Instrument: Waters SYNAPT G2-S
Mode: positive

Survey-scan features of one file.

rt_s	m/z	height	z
10	97.076	1.7e3	-
13	691.961	2.0e3	-
19	656.532	2.5e3	-
19	557.849	1.6e3	-
21	333.145	1.8e3	-
21	409.282	1.7e3	-
21	173.080	1.5e3	-
21	592.926	1.2e3	-
21	365.162	1.2e3	-
23	475.365	1.8e3	-
23	596.510	1.5e3	-
23	533.342	1.5e3	-
23	468.389	1.4e3	-
26	465.338	1.6e3	-
26	675.514	1.5e3	-
26	763.471	1.3e3	-
26	969.654	1.3e3	-
28	559.517	2.7e3	-
28	708.499	2.6e3	-
28	1145.756	1.8e3	-
28	1085.659	1.7e3	-
28	741.960	1.4e3	-
28	658.510	1.3e3	-
28	132.102	1.3e3	-
30	371.162	1.7e3	-
32	623.888	1.9e3	-
32	409.181	1.8e3	-
32	572.933	1.4e3	-
34	1008.612	1.4e3	-
36	722.503	9.7e3	-
38	771.474	2.4e3	-
38	706.440	1.8e3	-
38	714.475	1.5e3	-
38	865.531	1.2e3	-
40	267.157	4.4e3	-
40	315.177	4.2e3	-
40	1013.677	2.0e3	-
40	684.426	1.9e3	-
43	693.622	1.8e3	-
43	252.169	1.7e3	-
43	744.453	1.6e3	-
43	256.264	1.6e3	-
43	563.400	1.3e3	-
45	1129.688	1.8e3	-
45	591.434	1.8e3	-
45	749.964	1.8e3	-
47	240.232	1.2e4	-
47	381.251	9.6e3	-
47	365.277	7.1e3	-
47	553.368	1.6e3	-
49	214.253	2.6e3	-
49	537.394	2.2e3	-
49	906.677	2.1e3	-
49	657.457	1.6e3	-
49	776.473	1.5e3	-
51	698.435	1.9e3	-
53	390.298	2.2e3	-
53	691.494	2.0e3	-
53	778.548	1.6e3	-
55	161.096	1.3e3	-
57	409.284	5.6e3	-
57	371.162	1.7e3	-
57	471.332	1.5e3	-
57	262.113	1.3e3	-
59	556.442	4.4e3	-
59	468.390	4.0e3	-
59	512.415	3.9e3	-
59	600.468	2.1e3	-
59	645.902	2.1e3	-
59	1009.743	1.8e3	-
59	173.080	1.7e3	-
59	470.332	1.6e3	-
59	651.470	1.5e3	-
59	121.029	1.4e3	-
59	385.177	1.3e3	-
61	800.058	1.2e3	-
64	810.556	1.5e4	-
64	392.313	2.1e3	-
64	669.947	1.9e3	-
64	832.500	1.9e3	-
64	536.402	1.5e3	-
64	240.171	1.5e3	-
66	272.295	3.8e3	-
66	394.329	2.6e3	-
66	303.144	1.8e3	-
66	788.469	1.7e3	-
66	821.573	1.7e3	-
66	453.209	1.6e3	-
66	572.933	1.4e3	-
66	720.447	1.3e3	-
66	139.087	1.3e3	-
68	771.475	1.9e3	-
68	610.381	1.9e3	-
68	302.247	1.8e3	-
68	657.455	1.5e3	-
70	529.372	5.4e3	-
70	684.426	2.0e3	-
70	1008.610	1.5e3	-
72	441.323	5.1e3	-
72	551.341	2.3e3	-
